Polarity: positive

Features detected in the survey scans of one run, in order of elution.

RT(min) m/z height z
12.12 158.959 7.0e1 -
12.12 111.520 4.0e1 -
12.12 140.993 3.0e1 -
12.12 137.964 1.6e1 -
12.12 528.402 1.3e1 -
12.13 410.351 2.1e1 -
12.13 149.951 1.2e1 -
12.13 113.016 2.4e1 -
12.13 243.882 1.6e1 -
12.14 484.383 4.1e1 -
12.14 165.988 2.6e1 -
12.14 533.366 1.7e1 -
12.14 322.292 1.5e1 -
12.15 371.275 4.1e1 -
12.16 445.316 6.1e1 -
12.16 352.304 1.0e1 -
12.17 445.308 5.4e1 -
12.17 358.266 2.7e1 -
12.17 117.960 2.1e1 -
12.17 523.345 1.5e1 -
12.18 522.350 4.8e1 -
12.18 459.328 2.5e1 -
12.18 423.337 1.9e1 -
12.18 380.330 1.8e1 -
12.18 144.981 1.2e1 -
12.18 381.341 1.0e1 -
12.19 497.332 3.8e1 -
12.19 396.330 3.2e1 -
12.19 158.965 5.9e1 -
12.19 522.359 5.0e1 -
12.19 157.998 1.1e1 -
12.20 379.304 3.5e1 -
12.20 112.517 2.6e1 -
12.20 145.956 2.4e1 -
12.20 101.069 2.1e1 -
12.20 579.286 1.5e1 -
12.21 111.978 1.2e1 -
12.22 144.983 1.1e1 -
12.23 100.508 5.3e1 -
12.25 366.376 2.0e1 -
12.25 137.967 1.8e1 -
12.25 156.986 1.3e1 -
12.26 154.968 2.1e1 -
12.26 169.980 1.2e1 -
12.29 143.962 4.6e1 -
12.30 115.964 3.7e1 -
12.31 523.354 1.6e1 -
12.33 158.960 6.1e1 -
12.33 140.995 3.7e1 -
12.34 140.957 1.6e1 -
12.34 100.009 1.4e1 -
12.34 283.216 1.4e1 -
12.35 245.883 1.0e1 -
12.38 313.903 1.1e1 -
12.39 522.360 6.2e1 -
12.39 113.014 2.6e1 -
12.39 149.985 1.2e1 -
12.40 522.349 6.2e1 -
12.41 366.373 2.3e1 -
12.41 130.965 2.0e1 -
12.41 138.976 1.7e1 -
12.41 124.958 1.1e1 -
12.43 117.961 2.0e1 -
12.44 100.012 2.1e1 -
12.44 125.967 1.5e1 -
12.44 111.982 1.5e1 -
12.45 112.517 2.8e1 -
12.46 112.960 2.0e1 -
12.46 182.968 5.4e1 -
12.46 158.964 5.0e1 -
12.46 245.875 1.5e1 -
12.46 101.009 1.2e1 -
12.48 184.985 5.1e1 -
12.48 140.956 1.9e1 -
12.48 153.960 1.5e1 -
12.49 101.073 2.2e1 -
12.50 371.264 1.3e1 -
12.52 223.987 3.9e1 -
12.52 145.955 2.4e1 -
12.52 126.973 1.2e1 -
12.52 110.018 4.4e1 -
12.53 158.962 5.3e1 -
12.57 100.009 2.0e1 -
12.58 113.965 4.8e1 -
12.58 140.954 2.3e1 -
12.59 111.519 5.2e1 -
12.59 115.967 3.1e1 -
12.59 144.982 1.5e1 -
12.60 429.325 2.2e1 -
12.61 143.961 6.3e1 -
12.62 473.336 3.2e1 -
12.62 241.888 2.8e1 -
12.62 101.070 2.3e1 -
12.62 385.279 1.0e1 -
12.64 154.971 3.9e1 -
12.64 142.990 1.3e1 -
12.64 117.962 1.3e1 -
12.65 223.989 3.4e1 -
12.66 184.986 5.9e1 -
12.66 149.026 2.5e1 -
12.67 101.077 1.5e1 -
12.68 141.983 2.8e1 -
12.68 117.956 1.5e1 -
12.68 144.987 1.1e1 -
12.68 112.957 1.0e1 -
12.69 145.952 2.4e1 -
12.69 138.978 1.7e1 -
12.71 301.141 3.1e1 -
12.72 429.311 5.1e1 -
12.72 165.988 2.2e1 -
12.73 124.957 1.3e1 -
12.74 141.962 5.8e1 -
12.74 245.878 1.2e1 -
12.75 473.344 3.6e1 -
12.75 517.359 1.4e1 -
12.76 474.337 1.1e1 -
12.77 182.962 5.1e1 -
12.78 143.958 5.4e1 -
12.78 241.880 2.6e1 -
12.78 142.988 2.0e1 -
12.79 100.012 1.9e1 -
12.79 101.505 1.2e1 -
12.79 512.411 1.0e1 -
12.83 385.288 3.7e1 -
12.83 140.953 2.2e1 -
12.83 125.962 1.0e1 -
12.84 137.963 2.0e1 -
12.84 108.961 1.2e1 -
12.84 117.956 1.6e1 -
12.85 144.983 1.5e1 -
12.87 143.961 5.7e1 -
12.87 128.952 2.1e1 -
12.88 337.271 3.4e1 -
12.89 429.324 4.8e1 -
12.90 473.328 2.0e1 -
12.90 140.990 3.5e1 -
12.91 112.965 1.2e1 -
12.92 340.355 3.9e1 -
12.93 241.885 2.2e1 -
12.94 363.306 1.6e1 -
12.95 126.967 1.1e1 -
12.95 140.997 4.0e1 -
12.96 195.997 1.3e1 -
12.96 101.507 1.1e1 -
12.97 141.982 3.6e1 -
12.97 223.987 3.5e1 -
12.97 156.989 1.5e1 -
12.98 531.264 1.7e1 -
13.00 341.263 2.4e1 -
13.01 340.359 4.0e1 -
13.01 115.966 3.2e1 -
13.01 385.285 3.1e1 -
13.01 101.071 2.8e1 -
13.01 509.286 1.1e1 -
13.03 341.269 3.1e1 -
13.04 154.972 3.8e1 -
13.05 340.353 5.0e1 -
13.05 153.960 1.6e1 -
13.05 125.968 1.5e1 -
13.06 183.960 1.3e1 -
13.06 531.254 1.6e1 -
13.07 429.310 2.0e1 -
13.09 141.959 5.3e1 -
13.09 113.012 3.0e1 -
13.09 108.018 1.1e1 -
13.09 149.988 1.0e1 -
13.10 100.012 1.9e1 -
13.11 158.965 4.1e1 -
13.11 142.985 2.1e1 -
13.12 140.993 4.2e1 -
13.12 144.978 1.8e1 -
13.13 341.264 3.0e1 -
13.13 128.954 2.1e1 -
13.13 153.954 1.2e1 -
13.15 143.960 5.9e1 -
13.15 110.018 3.7e1 -
13.15 125.967 1.9e1 -
13.15 130.970 1.4e1 -
13.16 243.884 3.1e1 -
13.16 241.880 2.7e1 -
13.16 108.962 1.4e1 -
13.16 102.031 1.2e1 -
13.17 141.967 7.1e1 -
13.17 337.277 4.4e1 -
13.18 337.273 4.3e1 -
13.19 341.268 2.5e1 -
13.20 117.964 1.6e1 -
13.21 138.972 2.0e1 -
13.21 140.952 1.8e1 -
13.21 509.288 1.0e1 -
13.22 186.971 4.4e1 -
13.22 114.015 1.1e1 -
13.23 115.961 2.5e1 -
13.23 113.015 3.3e1 -
13.23 137.969 1.7e1 -
13.23 130.963 1.1e1 -
13.24 140.994 5.3e1 -
13.26 243.884 4.0e1 -
13.28 158.958 3.4e1 -
13.28 340.360 4.5e1 -
